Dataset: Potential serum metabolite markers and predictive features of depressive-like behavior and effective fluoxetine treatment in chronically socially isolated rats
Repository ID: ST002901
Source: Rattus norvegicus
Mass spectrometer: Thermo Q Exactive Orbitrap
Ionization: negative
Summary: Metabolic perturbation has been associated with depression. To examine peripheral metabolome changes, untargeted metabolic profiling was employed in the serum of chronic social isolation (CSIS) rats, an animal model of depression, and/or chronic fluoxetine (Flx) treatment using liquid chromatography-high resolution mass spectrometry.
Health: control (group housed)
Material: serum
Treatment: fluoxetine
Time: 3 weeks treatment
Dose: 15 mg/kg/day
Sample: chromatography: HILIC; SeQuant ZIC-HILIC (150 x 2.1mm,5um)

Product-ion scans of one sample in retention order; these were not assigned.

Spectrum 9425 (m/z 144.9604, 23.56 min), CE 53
{"x": [50.9896, 56.8201, 65.1525, 71.2156, 73.2483, 112.9213],
 "y": [657, 792, 917, 797, 789, 999]}

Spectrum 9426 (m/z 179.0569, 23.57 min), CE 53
{"x": [57.9755, 88.8834, 106.9367, 122.8955],
 "y": [999, 566, 750, 981]}

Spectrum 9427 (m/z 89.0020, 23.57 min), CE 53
{"x": [71.0139, 87.0094],
 "y": [999, 666]}

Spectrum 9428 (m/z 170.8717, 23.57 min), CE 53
{"x": [53.3899, 57.4762, 80.7256, 94.3953, 121.5564, 140.4130],
 "y": [783, 829, 999, 910, 945, 897]}

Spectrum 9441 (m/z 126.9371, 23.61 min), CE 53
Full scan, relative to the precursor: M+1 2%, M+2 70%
{"x": [50.7366, 52.2674, 68.0400, 76.6780, 82.9466, 84.1432],
 "y": [400, 372, 409, 415, 999, 418]}

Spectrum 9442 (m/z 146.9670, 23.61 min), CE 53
{"x": [61.9883, 87.9261, 89.0251, 102.9501],
 "y": [999, 89, 34, 77]}

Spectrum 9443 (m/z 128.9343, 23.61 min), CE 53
{"x": [52.3370, 55.3857, 74.6755, 74.6895, 82.0892, 84.9438, 91.8872, 119.5586],
 "y": [475, 483, 613, 613, 666, 999, 582, 590]}

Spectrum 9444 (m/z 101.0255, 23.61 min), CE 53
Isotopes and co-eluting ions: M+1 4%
{"x": [53.6358, 61.3920, 73.0296, 75.3374],
 "y": [506, 522, 999, 560]}

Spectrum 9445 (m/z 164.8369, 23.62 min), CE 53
{"x": [54.1760, 76.3404, 76.8354, 131.2254, 164.8369],
 "y": [440, 449, 455, 491, 999]}

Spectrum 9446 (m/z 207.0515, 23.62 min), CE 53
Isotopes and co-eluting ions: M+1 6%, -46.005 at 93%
{"x": [54.3635, 79.5457, 80.4608, 83.3264, 90.2031, 113.4751, 138.0017, 144.1465, 165.5686, 166.5515, 204.0609],
 "y": [752, 752, 774, 738, 782, 999, 727, 825, 759, 915, 874]}

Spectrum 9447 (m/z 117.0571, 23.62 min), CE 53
{"x": [57.3196, 70.0070, 74.8305, 77.3541, 81.1883, 83.2993, 83.5772, 99.9269],
 "y": [274, 285, 331, 309, 280, 343, 308, 999]}

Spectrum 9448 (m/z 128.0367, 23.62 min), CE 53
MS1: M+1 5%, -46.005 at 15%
{"x": [56.9374, 59.8117, 62.9115, 73.3578, 90.2756, 124.3285],
 "y": [823, 745, 718, 999, 840, 986]}

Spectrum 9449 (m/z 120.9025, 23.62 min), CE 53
{"x": [55.4907, 76.9413, 98.6905, 104.5062, 114.2443, 118.7024],
 "y": [634, 669, 999, 782, 888, 775]}

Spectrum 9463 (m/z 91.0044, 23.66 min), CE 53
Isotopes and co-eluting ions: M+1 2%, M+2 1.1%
{"x": [59.5236, 79.8594],
 "y": [810, 999]}

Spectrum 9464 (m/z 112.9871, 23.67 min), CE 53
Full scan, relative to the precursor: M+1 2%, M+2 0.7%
{"x": [62.4931, 65.3387, 65.3862, 66.1388, 68.9959, 78.6058, 95.9762],
 "y": [125, 114, 127, 108, 999, 130, 120]}

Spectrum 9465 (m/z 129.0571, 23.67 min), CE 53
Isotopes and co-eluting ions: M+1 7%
{"x": [51.4121, 53.8251, 58.7314, 60.4182, 61.3580, 62.2651, 63.3018, 65.5904, 84.9437, 102.8159],
 "y": [302, 318, 321, 300, 383, 304, 339, 374, 999, 375]}

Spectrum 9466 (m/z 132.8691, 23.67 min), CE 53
{"x": [54.0517, 66.6253, 86.5865, 132.8690],
 "y": [126, 114, 155, 999]}

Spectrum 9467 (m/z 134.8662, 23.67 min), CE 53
{"x": [54.1619, 56.2081, 80.0731, 85.1037, 134.8666],
 "y": [111, 115, 112, 125, 999]}

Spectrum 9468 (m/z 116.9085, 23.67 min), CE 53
{"x": [64.6264, 99.9268],
 "y": [384, 999]}

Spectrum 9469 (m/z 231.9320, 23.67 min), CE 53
{"x": [62.8736, 81.6540, 94.2114, 168.3697],
 "y": [728, 988, 999, 997]}

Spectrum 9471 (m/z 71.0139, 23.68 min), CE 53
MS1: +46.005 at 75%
{"x": [63.3963, 71.0140],
 "y": [450, 999]}

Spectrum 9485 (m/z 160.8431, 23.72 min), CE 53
{"x": [51.4786, 64.6962, 82.7759, 91.9731, 101.7081, 115.8836, 151.4899, 160.8430],
 "y": [195, 184, 228, 231, 213, 226, 230, 999]}

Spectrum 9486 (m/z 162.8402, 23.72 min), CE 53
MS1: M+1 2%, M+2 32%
{"x": [91.0864, 107.0664, 153.9023, 162.8403],
 "y": [166, 196, 221, 999]}

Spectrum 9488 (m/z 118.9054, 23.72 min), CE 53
{"x": [60.0095, 61.0493, 81.0718, 114.9914],
 "y": [866, 780, 999, 898]}

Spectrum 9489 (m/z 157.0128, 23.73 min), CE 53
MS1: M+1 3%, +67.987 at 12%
{"x": [57.4527, 66.1603, 69.3403, 79.2934, 82.1395, 89.0252],
 "y": [150, 135, 152, 157, 172, 999]}

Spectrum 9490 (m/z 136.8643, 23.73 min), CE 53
{"x": [51.4027, 83.6141, 93.0351, 110.9981, 136.8641],
 "y": [124, 166, 999, 140, 427]}

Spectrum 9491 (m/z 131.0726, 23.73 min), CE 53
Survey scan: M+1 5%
{"x": [53.0207, 65.9773, 66.9940, 85.0664, 90.0748, 131.0726],
 "y": [342, 393, 383, 972, 447, 999]}

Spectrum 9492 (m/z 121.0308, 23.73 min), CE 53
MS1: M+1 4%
{"x": [64.9799, 66.9114, 91.9745, 121.0307],
 "y": [173, 154, 210, 999]}

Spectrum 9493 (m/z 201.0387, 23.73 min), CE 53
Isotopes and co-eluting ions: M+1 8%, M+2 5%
{"x": [78.9919, 89.0253, 149.7409],
 "y": [224, 999, 230]}

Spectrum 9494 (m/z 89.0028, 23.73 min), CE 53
{"x": [71.0139, 87.0094],
 "y": [999, 803]}

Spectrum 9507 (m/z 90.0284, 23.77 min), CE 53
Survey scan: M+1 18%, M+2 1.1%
{"x": [69.7895, 74.9060, 90.0285],
 "y": [46, 41, 999]}

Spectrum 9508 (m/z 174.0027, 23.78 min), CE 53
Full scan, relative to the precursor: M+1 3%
{"x": [54.2529, 60.3126, 60.3260, 61.9882, 79.0202, 82.3926, 94.6199],
 "y": [45, 55, 45, 999, 53, 57, 54]}

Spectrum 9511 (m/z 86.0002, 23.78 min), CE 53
{"x": [61.0308, 66.2405, 81.2203, 86.0001],
 "y": [355, 417, 392, 999]}

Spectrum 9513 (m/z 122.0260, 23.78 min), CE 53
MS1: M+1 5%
{"x": [61.9882, 75.4819, 82.8417, 90.9079, 93.2625, 109.8054, 122.0260],
 "y": [813, 580, 542, 588, 544, 551, 999]}

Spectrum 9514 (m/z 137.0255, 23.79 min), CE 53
{"x": [54.6459, 66.2039, 70.6566, 93.0354],
 "y": [134, 111, 157, 999]}

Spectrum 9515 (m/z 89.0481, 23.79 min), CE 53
{"x": [71.0139, 72.9932, 87.0094],
 "y": [999, 193, 545]}

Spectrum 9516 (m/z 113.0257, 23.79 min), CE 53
{"x": [50.5334, 50.6361, 63.6577, 65.3804, 67.9931, 68.9958, 93.3063, 95.5045],
 "y": [78, 93, 89, 101, 92, 999, 97, 99]}

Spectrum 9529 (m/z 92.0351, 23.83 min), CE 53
{"x": [50.8943, 50.9860, 54.0739, 71.0741, 73.8976, 92.0352],
 "y": [60, 61, 62, 82, 74, 999]}

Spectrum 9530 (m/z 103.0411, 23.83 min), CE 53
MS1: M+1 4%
{"x": [57.0345, 59.0137, 60.9783, 73.0296, 83.0206, 103.0410],
 "y": [491, 999, 278, 643, 252, 959]}

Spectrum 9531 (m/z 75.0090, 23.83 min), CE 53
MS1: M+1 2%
{"x": [54.3201, 63.0307, 75.0089],
 "y": [98, 116, 999]}

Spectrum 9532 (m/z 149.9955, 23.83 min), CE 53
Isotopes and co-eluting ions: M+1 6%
{"x": [50.2187, 53.8060, 56.2358, 56.6000, 72.0553, 75.6638, 84.7368, 105.4436, 108.3431, 142.0087],
 "y": [735, 723, 729, 739, 756, 716, 953, 822, 818, 999]}

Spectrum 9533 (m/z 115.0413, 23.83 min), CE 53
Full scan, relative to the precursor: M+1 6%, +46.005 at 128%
{"x": [51.1744, 51.4223, 55.5937, 58.1207, 59.3700],
 "y": [775, 922, 965, 916, 999]}

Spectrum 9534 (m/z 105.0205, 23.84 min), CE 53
{"x": [52.7549, 55.4544, 59.0136, 88.5830, 94.1063],
 "y": [652, 728, 999, 774, 689]}

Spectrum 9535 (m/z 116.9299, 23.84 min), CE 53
{"x": [69.0387, 73.0296, 77.9015, 99.9268, 116.9299],
 "y": [424, 679, 352, 999, 617]}

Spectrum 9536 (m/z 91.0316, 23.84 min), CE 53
{"x": [54.2653, 58.8794, 86.4618, 91.0296],
 "y": [208, 197, 329, 999]}

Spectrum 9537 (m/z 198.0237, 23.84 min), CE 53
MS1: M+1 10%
{"x": [63.9625, 114.2763, 198.0233],
 "y": [999, 846, 982]}

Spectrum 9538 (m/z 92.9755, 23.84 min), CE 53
{"x": [57.5072, 58.3581, 58.4078, 60.1009, 63.5578, 76.2692, 81.4144],
 "y": [803, 805, 795, 715, 999, 805, 910]}

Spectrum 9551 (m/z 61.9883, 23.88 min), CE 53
{"x": [61.9883],
 "y": [999]}

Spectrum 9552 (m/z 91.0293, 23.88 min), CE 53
{"x": [51.2934, 53.0684, 58.6538, 61.1866, 75.2215, 82.0254, 84.5084, 91.0296],
 "y": [177, 228, 192, 204, 211, 205, 224, 999]}

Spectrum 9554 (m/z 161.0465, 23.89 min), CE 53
{"x": [53.9118, 59.0137, 95.9218],
 "y": [758, 959, 999]}

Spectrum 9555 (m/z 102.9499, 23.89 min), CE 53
{"x": [53.5507, 54.6625, 57.0343, 59.0137, 87.4034, 94.1955],
 "y": [380, 374, 474, 999, 409, 435]}

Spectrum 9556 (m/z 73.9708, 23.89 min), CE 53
{"x": [53.9064, 60.1640, 63.3333, 70.0887],
 "y": [999, 823, 721, 848]}

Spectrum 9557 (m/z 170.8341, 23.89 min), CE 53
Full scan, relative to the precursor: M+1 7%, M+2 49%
{"x": [53.5759, 60.7631, 64.4422, 67.5892, 71.8786, 75.0523, 79.1948, 98.6906, 167.9812],
 "y": [660, 797, 784, 740, 706, 769, 723, 891, 999]}

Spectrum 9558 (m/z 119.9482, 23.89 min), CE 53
{"x": [61.9882, 73.0646, 91.4000, 91.5657, 92.4083, 94.6261],
 "y": [999, 208, 203, 176, 184, 189]}

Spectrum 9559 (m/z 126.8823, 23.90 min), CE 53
{"x": [52.1193, 82.9465, 83.4738, 86.2608, 103.4559, 115.1933, 119.8469],
 "y": [313, 999, 328, 351, 377, 366, 396]}

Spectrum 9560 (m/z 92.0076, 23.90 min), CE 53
{"x": [52.7429, 56.4915, 58.0972, 63.8652, 72.8213],
 "y": [815, 922, 894, 914, 999]}

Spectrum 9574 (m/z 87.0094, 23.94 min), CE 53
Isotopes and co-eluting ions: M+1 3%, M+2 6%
{"x": [79.0350, 82.8021, 87.0093],
 "y": [278, 239, 999]}

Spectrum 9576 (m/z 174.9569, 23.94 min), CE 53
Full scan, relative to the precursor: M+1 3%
{"x": [60.0885, 67.9777, 81.9676, 90.9721, 112.8427, 118.9677, 146.9624, 174.9579],
 "y": [144, 181, 183, 308, 172, 795, 999, 214]}

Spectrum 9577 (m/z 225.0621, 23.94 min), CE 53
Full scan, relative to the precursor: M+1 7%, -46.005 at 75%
{"x": [66.0179, 95.9688, 142.0217, 148.0534, 194.2245, 210.8154],
 "y": [922, 999, 866, 940, 930, 996]}

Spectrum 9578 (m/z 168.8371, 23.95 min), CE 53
{"x": [56.2386, 91.9758, 121.5746, 149.5974, 168.8368],
 "y": [642, 794, 828, 726, 999]}

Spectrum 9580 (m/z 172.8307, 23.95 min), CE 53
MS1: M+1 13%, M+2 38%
{"x": [54.5684, 62.1460, 64.7566, 69.1287, 75.2337, 157.3136],
 "y": [794, 999, 825, 800, 943, 881]}

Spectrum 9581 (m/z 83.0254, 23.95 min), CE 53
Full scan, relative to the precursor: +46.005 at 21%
{"x": [50.3871, 55.6189, 56.9107, 57.0297, 76.1284, 83.0256],
 "y": [587, 761, 616, 772, 666, 999]}

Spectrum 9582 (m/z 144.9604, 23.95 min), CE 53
{"x": [60.2758, 61.7589, 64.9944, 79.1267, 81.2111, 90.5045],
 "y": [955, 987, 876, 910, 999, 957]}
